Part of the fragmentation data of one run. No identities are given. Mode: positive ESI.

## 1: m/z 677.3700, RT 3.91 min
mass_to_charge: 89.0613, intensity: 5; mass_to_charge: 111.0440, intensity: 2; mass_to_charge: 133.0861, intensity: 10; mass_to_charge: 134.0892, intensity: 1
mass_to_charge: 155.0702, intensity: 2; mass_to_charge: 175.0995, intensity: 1; mass_to_charge: 177.1136, intensity: 4; mass_to_charge: 261.1312, intensity: 2
mass_to_charge: 287.1498, intensity: 2; mass_to_charge: 331.1745, intensity: 2; mass_to_charge: 349.1859, intensity: 2; mass_to_charge: 377.1409, intensity: 3
mass_to_charge: 393.2104, intensity: 2; mass_to_charge: 437.2338, intensity: 2; mass_to_charge: 481.2639, intensity: 2; mass_to_charge: 525.2839, intensity: 2
mass_to_charge: 569.3146, intensity: 1; mass_to_charge: 674.3563, intensity: 24; mass_to_charge: 674.8552, intensity: 13; mass_to_charge: 675.3605, intensity: 6
mass_to_charge: 675.8571, intensity: 1; mass_to_charge: 677.3635, intensity: 100

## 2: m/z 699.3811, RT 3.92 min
mass_to_charge: 89.0608, intensity: 2; mass_to_charge: 111.0473, intensity: 1; mass_to_charge: 133.0864, intensity: 4; mass_to_charge: 177.1156, intensity: 2
mass_to_charge: 180.1037, intensity: 1; mass_to_charge: 243.1281, intensity: 1; mass_to_charge: 261.1334, intensity: 1; mass_to_charge: 305.1584, intensity: 1
mass_to_charge: 349.1855, intensity: 2; mass_to_charge: 393.2114, intensity: 2; mass_to_charge: 437.2324, intensity: 2; mass_to_charge: 438.2380, intensity: 1
mass_to_charge: 481.2647, intensity: 2; mass_to_charge: 525.2927, intensity: 2; mass_to_charge: 569.3197, intensity: 1; mass_to_charge: 674.3615, intensity: 1
mass_to_charge: 674.8622, intensity: 1; mass_to_charge: 696.3683, intensity: 23; mass_to_charge: 696.8710, intensity: 15; mass_to_charge: 697.3706, intensity: 8
mass_to_charge: 697.8745, intensity: 3; mass_to_charge: 699.3770, intensity: 100

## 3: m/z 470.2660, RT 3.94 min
mass_to_charge: 126.0925, intensity: 6; mass_to_charge: 156.0769, intensity: 2; mass_to_charge: 166.0875, intensity: 9; mass_to_charge: 180.1026, intensity: 5
mass_to_charge: 272.1522, intensity: 3; mass_to_charge: 285.1591, intensity: 5; mass_to_charge: 303.1729, intensity: 3; mass_to_charge: 344.1743, intensity: 8
mass_to_charge: 345.1821, intensity: 100; mass_to_charge: 346.1855, intensity: 22; mass_to_charge: 347.1872, intensity: 3; mass_to_charge: 470.2658, intensity: 53

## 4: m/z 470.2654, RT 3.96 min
mass_to_charge: 110.0720, intensity: 4; mass_to_charge: 126.0913, intensity: 7; mass_to_charge: 156.0789, intensity: 8; mass_to_charge: 166.0893, intensity: 6
mass_to_charge: 180.1038, intensity: 7; mass_to_charge: 272.1515, intensity: 3; mass_to_charge: 285.1552, intensity: 4; mass_to_charge: 286.1649, intensity: 3
mass_to_charge: 303.1726, intensity: 3; mass_to_charge: 344.1755, intensity: 9; mass_to_charge: 345.1821, intensity: 100; mass_to_charge: 346.1854, intensity: 22
mass_to_charge: 347.1866, intensity: 3; mass_to_charge: 468.3097, intensity: 5; mass_to_charge: 470.2657, intensity: 55

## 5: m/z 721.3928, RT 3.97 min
mass_to_charge: 89.0615, intensity: 3; mass_to_charge: 111.0452, intensity: 1; mass_to_charge: 131.0697, intensity: 1; mass_to_charge: 133.0867, intensity: 7
mass_to_charge: 155.0706, intensity: 1; mass_to_charge: 177.1128, intensity: 3; mass_to_charge: 180.1053, intensity: 1; mass_to_charge: 261.1324, intensity: 1
mass_to_charge: 287.1492, intensity: 1; mass_to_charge: 305.1583, intensity: 2; mass_to_charge: 349.1848, intensity: 1; mass_to_charge: 393.2085, intensity: 2
mass_to_charge: 437.2336, intensity: 3; mass_to_charge: 481.2628, intensity: 2; mass_to_charge: 525.2872, intensity: 2; mass_to_charge: 526.2954, intensity: 1
mass_to_charge: 569.3160, intensity: 2; mass_to_charge: 718.3834, intensity: 24; mass_to_charge: 718.8815, intensity: 19; mass_to_charge: 719.3866, intensity: 10
mass_to_charge: 719.8871, intensity: 4; mass_to_charge: 721.3895, intensity: 100

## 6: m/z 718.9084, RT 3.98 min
mass_to_charge: 89.0613, intensity: 60; mass_to_charge: 113.0661, intensity: 11; mass_to_charge: 133.0867, intensity: 100; mass_to_charge: 137.0602, intensity: 11
mass_to_charge: 155.0703, intensity: 20; mass_to_charge: 177.1134, intensity: 55; mass_to_charge: 180.1049, intensity: 19; mass_to_charge: 219.1263, intensity: 11
mass_to_charge: 261.1324, intensity: 21; mass_to_charge: 283.1765, intensity: 13; mass_to_charge: 287.1487, intensity: 11; mass_to_charge: 305.1564, intensity: 11
mass_to_charge: 327.2034, intensity: 16; mass_to_charge: 331.1743, intensity: 13; mass_to_charge: 343.1726, intensity: 12; mass_to_charge: 375.2061, intensity: 15
mass_to_charge: 393.2086, intensity: 16; mass_to_charge: 437.2354, intensity: 34; mass_to_charge: 463.2526, intensity: 13; mass_to_charge: 481.2625, intensity: 25
mass_to_charge: 525.2856, intensity: 27; mass_to_charge: 569.3161, intensity: 18

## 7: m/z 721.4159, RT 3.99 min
mass_to_charge: 89.0624, intensity: 42; mass_to_charge: 99.0450, intensity: 11; mass_to_charge: 133.0862, intensity: 100; mass_to_charge: 137.0634, intensity: 15
mass_to_charge: 155.0713, intensity: 18; mass_to_charge: 175.0947, intensity: 11; mass_to_charge: 177.1128, intensity: 54; mass_to_charge: 199.0973, intensity: 12
mass_to_charge: 239.1494, intensity: 10; mass_to_charge: 243.1231, intensity: 14; mass_to_charge: 287.1501, intensity: 15; mass_to_charge: 305.1590, intensity: 13
mass_to_charge: 331.1758, intensity: 13; mass_to_charge: 375.1979, intensity: 11; mass_to_charge: 419.2350, intensity: 13; mass_to_charge: 525.2952, intensity: 11
mass_to_charge: 569.3141, intensity: 11; mass_to_charge: 622.0381, intensity: 10; mass_to_charge: 718.3827, intensity: 94; mass_to_charge: 718.8848, intensity: 81
mass_to_charge: 719.3848, intensity: 26; mass_to_charge: 719.8835, intensity: 13

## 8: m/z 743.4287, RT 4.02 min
mass_to_charge: 87.0484, intensity: 12; mass_to_charge: 89.0617, intensity: 35; mass_to_charge: 126.0940, intensity: 9; mass_to_charge: 133.0867, intensity: 100
mass_to_charge: 137.0645, intensity: 9; mass_to_charge: 155.0729, intensity: 11; mass_to_charge: 166.0919, intensity: 10; mass_to_charge: 175.0963, intensity: 14
mass_to_charge: 177.1136, intensity: 40; mass_to_charge: 180.1057, intensity: 12; mass_to_charge: 221.1374, intensity: 8; mass_to_charge: 239.1508, intensity: 13
mass_to_charge: 393.2126, intensity: 10; mass_to_charge: 419.2292, intensity: 8; mass_to_charge: 437.2381, intensity: 10; mass_to_charge: 481.2643, intensity: 10
mass_to_charge: 569.3203, intensity: 9; mass_to_charge: 613.3422, intensity: 9; mass_to_charge: 740.3929, intensity: 75; mass_to_charge: 740.8956, intensity: 50
mass_to_charge: 741.3953, intensity: 29; mass_to_charge: 741.9016, intensity: 13

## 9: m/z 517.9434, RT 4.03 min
mass_to_charge: 89.0615, intensity: 11; mass_to_charge: 133.0849, intensity: 11; mass_to_charge: 166.0903, intensity: 9; mass_to_charge: 168.1031, intensity: 14
mass_to_charge: 180.1027, intensity: 26; mass_to_charge: 277.0984, intensity: 17; mass_to_charge: 303.1732, intensity: 15; mass_to_charge: 305.1587, intensity: 16
mass_to_charge: 321.1196, intensity: 11; mass_to_charge: 357.1781, intensity: 14; mass_to_charge: 365.1448, intensity: 10; mass_to_charge: 375.1927, intensity: 59
mass_to_charge: 376.1976, intensity: 17; mass_to_charge: 393.2112, intensity: 19; mass_to_charge: 394.2128, intensity: 10; mass_to_charge: 437.2356, intensity: 11
mass_to_charge: 481.2629, intensity: 40; mass_to_charge: 500.2773, intensity: 81; mass_to_charge: 501.2789, intensity: 17; mass_to_charge: 515.9371, intensity: 92
mass_to_charge: 516.2718, intensity: 70; mass_to_charge: 517.9405, intensity: 100

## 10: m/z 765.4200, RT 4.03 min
mass_to_charge: 89.0622, intensity: 5; mass_to_charge: 131.0700, intensity: 2; mass_to_charge: 133.0873, intensity: 11; mass_to_charge: 155.0719, intensity: 2
mass_to_charge: 177.1137, intensity: 7; mass_to_charge: 199.1004, intensity: 2; mass_to_charge: 221.1404, intensity: 2; mass_to_charge: 261.1303, intensity: 2
mass_to_charge: 305.1593, intensity: 2; mass_to_charge: 349.1883, intensity: 2; mass_to_charge: 375.1991, intensity: 2; mass_to_charge: 393.2113, intensity: 2
mass_to_charge: 437.2350, intensity: 2; mass_to_charge: 481.2620, intensity: 3; mass_to_charge: 525.2915, intensity: 2; mass_to_charge: 526.2899, intensity: 1
mass_to_charge: 569.3110, intensity: 2; mass_to_charge: 613.3381, intensity: 2; mass_to_charge: 762.4094, intensity: 19; mass_to_charge: 762.9116, intensity: 14
mass_to_charge: 763.4106, intensity: 8; mass_to_charge: 765.4164, intensity: 100

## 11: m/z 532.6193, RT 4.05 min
mass_to_charge: 133.0836, intensity: 12; mass_to_charge: 155.0695, intensity: 7; mass_to_charge: 180.1039, intensity: 11; mass_to_charge: 217.1060, intensity: 11
mass_to_charge: 233.0697, intensity: 13; mass_to_charge: 251.0812, intensity: 15; mass_to_charge: 261.1333, intensity: 12; mass_to_charge: 277.0981, intensity: 18
mass_to_charge: 287.1462, intensity: 7; mass_to_charge: 305.1559, intensity: 7; mass_to_charge: 347.1477, intensity: 8; mass_to_charge: 349.1873, intensity: 10
mass_to_charge: 393.2110, intensity: 21; mass_to_charge: 437.2396, intensity: 22; mass_to_charge: 481.2596, intensity: 41; mass_to_charge: 525.2878, intensity: 20
mass_to_charge: 526.2827, intensity: 8; mass_to_charge: 530.6102, intensity: 76; mass_to_charge: 530.9432, intensity: 68; mass_to_charge: 532.6191, intensity: 100

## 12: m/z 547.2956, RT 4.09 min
mass_to_charge: 89.0611, intensity: 32; mass_to_charge: 133.0856, intensity: 31; mass_to_charge: 159.0949, intensity: 14; mass_to_charge: 177.1142, intensity: 17
mass_to_charge: 180.1041, intensity: 21; mass_to_charge: 199.0957, intensity: 9; mass_to_charge: 233.0701, intensity: 12; mass_to_charge: 251.0776, intensity: 10
mass_to_charge: 305.1635, intensity: 9; mass_to_charge: 349.1873, intensity: 28; mass_to_charge: 393.2149, intensity: 23; mass_to_charge: 395.2197, intensity: 9
mass_to_charge: 437.2363, intensity: 35; mass_to_charge: 481.2679, intensity: 39; mass_to_charge: 482.2642, intensity: 19; mass_to_charge: 505.2600, intensity: 10
mass_to_charge: 525.2547, intensity: 9; mass_to_charge: 525.2910, intensity: 28; mass_to_charge: 545.2910, intensity: 86; mass_to_charge: 545.6218, intensity: 48
mass_to_charge: 547.2932, intensity: 100

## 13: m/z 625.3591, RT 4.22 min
mass_to_charge: 393.9723, intensity: 3; mass_to_charge: 455.9879, intensity: 3; mass_to_charge: 468.2497, intensity: 5; mass_to_charge: 475.9948, intensity: 3
mass_to_charge: 477.9899, intensity: 5; mass_to_charge: 540.0059, intensity: 12; mass_to_charge: 541.0081, intensity: 2; mass_to_charge: 558.0165, intensity: 5
mass_to_charge: 593.3345, intensity: 3; mass_to_charge: 622.0293, intensity: 100; mass_to_charge: 623.0320, intensity: 25

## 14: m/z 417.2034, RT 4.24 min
mass_to_charge: 83.0864, intensity: 7; mass_to_charge: 126.0947, intensity: 13; mass_to_charge: 134.0967, intensity: 6; mass_to_charge: 160.0748, intensity: 8
mass_to_charge: 162.0910, intensity: 9; mass_to_charge: 177.1070, intensity: 5; mass_to_charge: 180.1048, intensity: 9; mass_to_charge: 192.1012, intensity: 5
mass_to_charge: 194.1192, intensity: 6; mass_to_charge: 204.1014, intensity: 8; mass_to_charge: 218.0832, intensity: 8; mass_to_charge: 220.0963, intensity: 5
mass_to_charge: 232.0973, intensity: 38; mass_to_charge: 233.1016, intensity: 10; mass_to_charge: 246.1155, intensity: 9; mass_to_charge: 264.1258, intensity: 5
mass_to_charge: 274.1089, intensity: 10; mass_to_charge: 291.1115, intensity: 5; mass_to_charge: 292.1185, intensity: 100; mass_to_charge: 293.1226, intensity: 15
mass_to_charge: 295.1408, intensity: 16; mass_to_charge: 417.2057, intensity: 11

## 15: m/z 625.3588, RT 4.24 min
mass_to_charge: 393.9709, intensity: 3; mass_to_charge: 455.9864, intensity: 2; mass_to_charge: 468.2503, intensity: 3; mass_to_charge: 475.9947, intensity: 3
mass_to_charge: 477.9897, intensity: 4; mass_to_charge: 540.0065, intensity: 11; mass_to_charge: 541.0087, intensity: 2; mass_to_charge: 558.0170, intensity: 4
mass_to_charge: 593.3344, intensity: 2; mass_to_charge: 622.0289, intensity: 100; mass_to_charge: 623.0322, intensity: 26

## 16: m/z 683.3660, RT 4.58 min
mass_to_charge: 126.0928, intensity: 9; mass_to_charge: 127.0944, intensity: 4; mass_to_charge: 168.1038, intensity: 5; mass_to_charge: 178.0870, intensity: 5
mass_to_charge: 180.1029, intensity: 6; mass_to_charge: 192.1039, intensity: 7; mass_to_charge: 194.1181, intensity: 32; mass_to_charge: 204.1029, intensity: 17
mass_to_charge: 205.1066, intensity: 4; mass_to_charge: 220.0974, intensity: 12; mass_to_charge: 250.1115, intensity: 4; mass_to_charge: 266.1035, intensity: 100
mass_to_charge: 267.1078, intensity: 15; mass_to_charge: 293.1859, intensity: 6; mass_to_charge: 303.1733, intensity: 35; mass_to_charge: 304.1739, intensity: 10
mass_to_charge: 319.2030, intensity: 21; mass_to_charge: 320.2051, intensity: 4; mass_to_charge: 345.1800, intensity: 7; mass_to_charge: 391.1857, intensity: 18
mass_to_charge: 392.1945, intensity: 4; mass_to_charge: 595.3560, intensity: 7

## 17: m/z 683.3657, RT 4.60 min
mass_to_charge: 126.0925, intensity: 10; mass_to_charge: 168.1065, intensity: 6; mass_to_charge: 180.1026, intensity: 6; mass_to_charge: 192.1030, intensity: 8
mass_to_charge: 193.1091, intensity: 5; mass_to_charge: 194.1191, intensity: 29; mass_to_charge: 195.1227, intensity: 6; mass_to_charge: 204.1020, intensity: 19
mass_to_charge: 220.0985, intensity: 16; mass_to_charge: 250.1107, intensity: 5; mass_to_charge: 266.1041, intensity: 100; mass_to_charge: 267.1060, intensity: 28
mass_to_charge: 293.1869, intensity: 9; mass_to_charge: 303.1726, intensity: 43; mass_to_charge: 304.1760, intensity: 9; mass_to_charge: 319.2033, intensity: 16
mass_to_charge: 320.2074, intensity: 6; mass_to_charge: 345.1802, intensity: 9; mass_to_charge: 391.1866, intensity: 16; mass_to_charge: 546.2543, intensity: 9
mass_to_charge: 563.2822, intensity: 6

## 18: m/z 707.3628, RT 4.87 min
mass_to_charge: 150.0943, intensity: 5; mass_to_charge: 180.1022, intensity: 6; mass_to_charge: 290.1049, intensity: 10; mass_to_charge: 345.1835, intensity: 3
mass_to_charge: 421.1748, intensity: 4; mass_to_charge: 439.1878, intensity: 9; mass_to_charge: 456.1796, intensity: 3; mass_to_charge: 457.1973, intensity: 12
mass_to_charge: 458.2025, intensity: 3; mass_to_charge: 470.2650, intensity: 12; mass_to_charge: 522.2591, intensity: 5; mass_to_charge: 564.2679, intensity: 10
mass_to_charge: 565.2781, intensity: 4; mass_to_charge: 580.2666, intensity: 4; mass_to_charge: 582.2814, intensity: 31; mass_to_charge: 583.2855, intensity: 19
mass_to_charge: 584.2870, intensity: 5; mass_to_charge: 595.3467, intensity: 19; mass_to_charge: 596.3521, intensity: 6; mass_to_charge: 690.3516, intensity: 4
mass_to_charge: 705.3527, intensity: 4; mass_to_charge: 707.3656, intensity: 100

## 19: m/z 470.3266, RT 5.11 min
mass_to_charge: 423.3127, intensity: 2; mass_to_charge: 452.2602, intensity: 2; mass_to_charge: 452.3171, intensity: 60; mass_to_charge: 453.3215, intensity: 19
mass_to_charge: 454.3204, intensity: 2; mass_to_charge: 470.3270, intensity: 100

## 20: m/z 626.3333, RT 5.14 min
mass_to_charge: 336.1733, intensity: 14; mass_to_charge: 337.1755, intensity: 3; mass_to_charge: 476.9959, intensity: 3; mass_to_charge: 477.9911, intensity: 3
mass_to_charge: 478.9951, intensity: 3; mass_to_charge: 483.2408, intensity: 4; mass_to_charge: 484.2439, intensity: 3; mass_to_charge: 501.2498, intensity: 100
mass_to_charge: 502.2536, intensity: 35; mass_to_charge: 503.2566, intensity: 5; mass_to_charge: 541.0079, intensity: 10; mass_to_charge: 542.0112, intensity: 4
mass_to_charge: 559.0233, intensity: 3; mass_to_charge: 622.0311, intensity: 4; mass_to_charge: 623.0324, intensity: 84; mass_to_charge: 624.0324, intensity: 28
mass_to_charge: 626.3340, intensity: 32

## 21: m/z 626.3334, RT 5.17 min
mass_to_charge: 336.1715, intensity: 5; mass_to_charge: 478.9937, intensity: 5; mass_to_charge: 501.2505, intensity: 35; mass_to_charge: 502.2546, intensity: 14
mass_to_charge: 503.2528, intensity: 2; mass_to_charge: 540.0068, intensity: 3; mass_to_charge: 541.0064, intensity: 9; mass_to_charge: 542.0102, intensity: 2
mass_to_charge: 559.0181, intensity: 4; mass_to_charge: 622.0273, intensity: 3; mass_to_charge: 623.0316, intensity: 100; mass_to_charge: 624.0353, intensity: 23
mass_to_charge: 626.3364, intensity: 11

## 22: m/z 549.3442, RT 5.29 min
mass_to_charge: 126.0909, intensity: 4; mass_to_charge: 132.0808, intensity: 5; mass_to_charge: 134.0974, intensity: 26; mass_to_charge: 180.1028, intensity: 100
mass_to_charge: 181.1075, intensity: 13; mass_to_charge: 257.1665, intensity: 44; mass_to_charge: 258.1686, intensity: 10; mass_to_charge: 299.1780, intensity: 5
mass_to_charge: 422.2455, intensity: 18; mass_to_charge: 423.2491, intensity: 8; mass_to_charge: 424.2589, intensity: 5; mass_to_charge: 547.3342, intensity: 6

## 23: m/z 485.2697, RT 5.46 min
mass_to_charge: 162.1146, intensity: 100; mass_to_charge: 163.1143, intensity: 6; mass_to_charge: 324.1647, intensity: 10; mass_to_charge: 426.1869, intensity: 12
mass_to_charge: 427.1891, intensity: 6

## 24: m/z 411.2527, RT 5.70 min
mass_to_charge: 411.2523, intensity: 100

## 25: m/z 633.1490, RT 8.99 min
mass_to_charge: 225.0650, intensity: 5; mass_to_charge: 355.0667, intensity: 6; mass_to_charge: 633.1487, intensity: 100

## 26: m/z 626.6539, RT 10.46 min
mass_to_charge: 190.9044, intensity: 4; mass_to_charge: 245.9375, intensity: 5; mass_to_charge: 351.9632, intensity: 2; mass_to_charge: 354.9562, intensity: 2
mass_to_charge: 393.9716, intensity: 4; mass_to_charge: 394.9814, intensity: 3; mass_to_charge: 413.9815, intensity: 2; mass_to_charge: 414.9802, intensity: 4
mass_to_charge: 415.9787, intensity: 3; mass_to_charge: 477.0011, intensity: 3; mass_to_charge: 477.9900, intensity: 4; mass_to_charge: 478.9893, intensity: 7
mass_to_charge: 479.9973, intensity: 4; mass_to_charge: 540.0048, intensity: 4; mass_to_charge: 541.0081, intensity: 17; mass_to_charge: 542.0126, intensity: 3
mass_to_charge: 559.0193, intensity: 4; mass_to_charge: 560.0173, intensity: 3; mass_to_charge: 622.0320, intensity: 5; mass_to_charge: 623.0302, intensity: 100
mass_to_charge: 624.0315, intensity: 70; mass_to_charge: 625.0375, intensity: 8

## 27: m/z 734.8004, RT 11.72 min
mass_to_charge: 90.9790, intensity: 17; mass_to_charge: 156.9886, intensity: 6; mass_to_charge: 158.9642, intensity: 35; mass_to_charge: 226.9529, intensity: 100
mass_to_charge: 227.9535, intensity: 6; mass_to_charge: 292.9609, intensity: 5; mass_to_charge: 294.9389, intensity: 7; mass_to_charge: 362.9293, intensity: 15

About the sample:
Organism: Homo sapiens
Mass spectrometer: impact
Clinical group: ulcerative colitis
Treatment: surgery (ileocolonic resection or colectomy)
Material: feces
Title: SEED Grants - IBD Fecal
Accession: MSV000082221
